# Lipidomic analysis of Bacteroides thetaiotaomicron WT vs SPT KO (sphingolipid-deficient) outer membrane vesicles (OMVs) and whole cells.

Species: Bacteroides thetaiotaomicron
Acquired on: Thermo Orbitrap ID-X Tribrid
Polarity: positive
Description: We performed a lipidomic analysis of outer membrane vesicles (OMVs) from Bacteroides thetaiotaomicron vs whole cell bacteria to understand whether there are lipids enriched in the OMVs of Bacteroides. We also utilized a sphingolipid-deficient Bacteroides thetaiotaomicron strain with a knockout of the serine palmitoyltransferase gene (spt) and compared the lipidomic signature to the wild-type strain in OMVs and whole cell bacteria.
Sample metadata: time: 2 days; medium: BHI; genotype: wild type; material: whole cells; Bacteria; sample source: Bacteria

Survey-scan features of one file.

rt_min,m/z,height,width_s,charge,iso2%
0.46,550.608,1.3e6,1,-,-
0.46,772.532,1.3e6,2,-,-
0.46,606.570,1.3e6,1,-,-
0.46,798.417,1.2e6,1,-,-
0.46,775.491,1.2e6,1,-,-
0.46,608.567,1.1e6,1,-,-
0.46,796.420,1.1e6,1,-,-
0.46,779.485,1.0e6,2,-,-
0.46,434.691,1.0e6,2,-,-
0.46,374.735,9.9e5,2,-,-
0.46,774.529,9.8e5,2,-,-
0.46,800.414,9.6e5,1,-,-
0.46,604.573,9.2e5,1,-,-
0.46,564.585,8.7e5,1,-,-
0.46,428.700,8.7e5,2,-,-
0.46,506.626,8.7e5,1,-,-
0.46,793.461,8.3e5,1,-,-
0.46,786.437,7.6e5,1,-,-
0.46,504.629,7.6e5,1,-,-
0.46,778.449,7.4e5,1,-,-
0.46,314.779,7.3e5,2,-,-
0.46,664.529,7.3e5,1,-,-
0.46,956.318,7.1e5,2,-,-
0.46,566.582,6.9e5,1,-,-
0.46,788.506,6.9e5,2,-,-
0.46,370.741,6.8e5,2,-,-
0.46,795.459,6.7e5,1,-,-
0.46,958.316,6.5e5,1,-,-
0.46,446.671,6.5e5,1,-,-
0.46,840.402,6.4e5,1,-,-
0.46,624.541,6.4e5,1,-,-
0.46,898.360,6.3e5,1,-,-
0.46,552.605,6.2e5,1,-,-
0.46,781.482,6.2e5,2,-,-
0.46,508.624,6.2e5,1,-,-
0.46,791.464,6.1e5,2,-,-
0.46,486.658,6.1e5,1,-,-
0.46,622.544,6.0e5,1,-,-
0.46,448.668,6.0e5,2,-,-
0.46,786.509,6.0e5,2,-,-
0.46,790.503,5.9e5,2,-,-
0.46,610.564,5.9e5,1,-,-
0.46,770.535,1.1e6,2,-,-
0.46,767.577,1.0e6,2,-,-
0.46,765.580,9.1e5,2,-,-
0.46,760.624,7.8e5,2,-,-
0.48,258.181,5.7e6,2,1,-
0.48,235.119,1.1e6,2,1,-
0.50,314.207,1.6e6,3,1,1
0.52,254.161,6.7e5,3,1,-
0.55,268.104,1.8e7,2,1,1
0.57,252.109,8.2e5,2,1,-
0.59,358.234,6.1e5,2,1,-
0.63,407.269,2.1e6,2,1,6
0.63,239.149,1.6e6,1,1,-
0.63,261.131,1.3e6,1,-,-
0.63,416.213,1.2e6,2,1,-
0.63,242.100,1.1e6,1,1,-
0.63,261.123,9.5e5,2,1,-
0.63,229.155,9.4e5,2,1,-
0.63,490.286,8.4e5,2,1,-
0.63,227.079,8.0e5,1,-,-
0.63,372.187,5.9e5,2,1,-
0.64,246.206,6.7e6,2,1,-
0.64,278.233,4.1e6,2,1,-
0.64,476.307,3.3e6,2,1,4
0.64,260.222,2.4e6,2,1,-
0.64,520.333,2.3e6,2,1,-
0.64,432.280,2.3e6,2,1,-
0.64,548.291,2.1e6,2,1,-
0.64,504.265,2.1e6,2,1,4
0.64,460.239,1.4e6,2,1,-
0.64,228.196,1.1e6,2,1,-
0.64,264.217,1.1e6,2,1,-
0.64,388.254,9.6e5,2,1,-
0.64,368.218,8.7e5,2,1,-
0.64,534.312,8.4e5,2,1,-
0.64,310.212,8.0e5,2,1,-
0.64,592.317,7.1e5,2,1,-
0.64,564.359,1.2e6,2,1,6
2.75,352.162,8.3e5,4,1,2
2.75,374.144,6.5e5,4,1,1
3.08,320.280,7.8e5,5,1,1
3.28,486.327,6.6e5,3,1,4
3.28,334.295,1.0e6,3,1,2
3.30,530.354,1.3e6,2,1,5
3.32,574.380,1.6e6,4,1,6
3.33,618.406,1.5e6,4,1,5
3.34,662.432,1.4e6,4,1,7
3.36,706.459,8.6e5,4,1,8
3.39,367.269,6.8e5,4,1,-
3.45,348.311,8.3e5,3,1,-
3.48,246.243,8.4e5,3,1,-
3.50,638.302,1.2e6,2,1,6
3.54,226.180,2.2e6,2,1,-
3.54,266.173,7.8e5,2,1,-
3.56,282.204,5.4e6,3,1,1
3.56,850.991,5.0e6,2,2,-
3.56,859.504,2.8e6,2,2,-
3.56,228.196,2.8e6,2,1,-
3.56,250.178,1.9e6,3,1,-
3.56,861.982,9.5e5,2,2,-
3.56,442.338,8.3e5,3,1,4
3.56,279.093,8.2e5,2,1,-
3.57,362.327,1.1e6,2,1,-
3.58,724.339,1.7e6,2,1,8
3.58,383.183,8.0e5,2,1,-
3.62,466.280,6.4e5,2,1,-
3.63,343.188,1.9e6,2,1,-
3.63,365.170,6.4e5,2,1,-
3.64,316.188,6.1e6,2,1,1
3.64,276.196,4.0e6,2,1,2
3.64,234.185,1.8e6,2,1,-
3.65,810.376,1.4e6,2,1,11
3.65,558.385,6.7e5,2,1,5
3.67,327.008,1.4e6,2,1,99
3.67,251.000,7.4e5,2,1,62
3.68,500.380,6.9e5,2,1,5
3.69,376.342,9.7e5,2,1,2
3.69,301.199,7.9e5,2,1,-
3.69,455.262,6.5e5,6,1,5
3.70,896.413,9.4e5,2,1,13
3.73,340.282,1.1e6,2,1,-
3.73,318.300,9.7e5,3,1,-
3.73,277.180,9.0e5,2,1,-
3.73,317.172,8.1e5,2,1,-
3.75,616.427,6.7e5,2,1,6
3.75,982.450,6.0e5,2,1,14
3.75,274.274,1.5e7,2,1,1
3.75,401.185,1.6e6,2,1,-
3.77,483.257,7.7e5,4,1,3
3.77,419.241,5.8e5,2,1,-
3.78,332.280,7.0e5,2,1,-
3.79,302.305,7.5e5,2,1,-
3.81,552.411,6.3e5,2,1,-
3.81,288.290,8.7e7,2,1,1
3.81,420.332,9.9e5,2,1,-
3.81,239.162,7.8e5,2,1,-
3.81,508.384,7.7e5,2,1,-
3.82,376.306,9.6e5,2,1,-
3.82,464.358,6.7e5,2,1,-
3.84,300.290,8.1e6,2,1,1
3.84,458.181,6.6e5,2,1,-
3.85,463.137,1.1e6,2,1,-
3.85,327.078,3.6e6,2,1,1
3.86,244.264,2.8e6,2,1,-
3.87,288.290,6.8e7,2,1,1
3.87,282.240,4.9e6,2,1,-
3.87,260.258,4.0e6,2,1,1
3.87,242.248,1.3e6,2,1,-
3.87,629.297,9.2e5,2,2,-
3.87,332.316,9.2e5,2,1,-
3.87,290.251,7.3e5,2,1,-
3.87,387.193,7.5e5,2,1,-
3.87,616.463,6.3e5,3,1,8
3.89,304.300,7.6e6,2,1,2
3.89,434.882,6.1e6,2,1,23
3.89,320.919,1.2e6,2,1,51
3.89,430.888,1.7e7,2,1,81
3.89,452.870,9.1e6,2,1,81
3.89,428.892,8.8e6,2,1,-
3.89,450.873,4.7e6,2,1,-
3.89,456.864,3.0e6,2,1,22
3.89,318.922,9.4e5,2,1,-
3.89,884.749,8.4e5,2,1,72
3.89,882.752,7.4e5,2,1,-
3.91,672.315,6.2e5,2,2,-
3.92,398.230,6.6e5,3,1,-
3.93,343.296,1.9e6,2,1,2
3.93,365.278,1.4e6,2,1,3
3.93,240.232,1.2e6,2,1,-
3.93,304.285,3.5e6,2,1,1
3.93,420.332,7.6e5,2,1,-
3.95,235.169,7.7e5,2,1,-
3.95,249.183,7.1e5,2,1,-
3.95,299.162,6.0e5,2,1,-
3.98,302.305,7.6e7,2,1,2
3.98,398.226,9.4e5,2,1,-
3.98,346.332,6.9e5,2,1,-
4.02,301.141,2.0e6,2,1,-
4.02,279.159,1.3e6,2,1,-
4.02,258.279,2.7e6,2,1,1
4.02,274.274,1.4e6,2,1,-
4.02,296.256,9.7e5,2,1,-
4.02,284.222,7.4e5,5,1,-
4.03,412.246,1.0e7,2,1,2
4.03,271.227,3.9e6,2,1,1
4.03,434.228,1.7e6,2,1,2
4.04,450.193,6.3e5,2,1,-
4.04,306.279,5.8e5,2,1,-
4.05,316.321,2.5e7,3,1,2
4.05,344.316,1.2e6,2,1,-
4.08,328.321,1.6e7,2,1,2
4.10,358.272,8.2e5,2,1,-
4.10,336.290,7.6e5,2,1,-
4.11,258.279,2.3e6,2,1,1
4.11,240.269,1.5e6,2,1,-
4.12,272.295,9.7e5,3,1,-
4.12,316.321,2.3e7,3,1,2
4.14,284.295,7.8e5,3,1,-
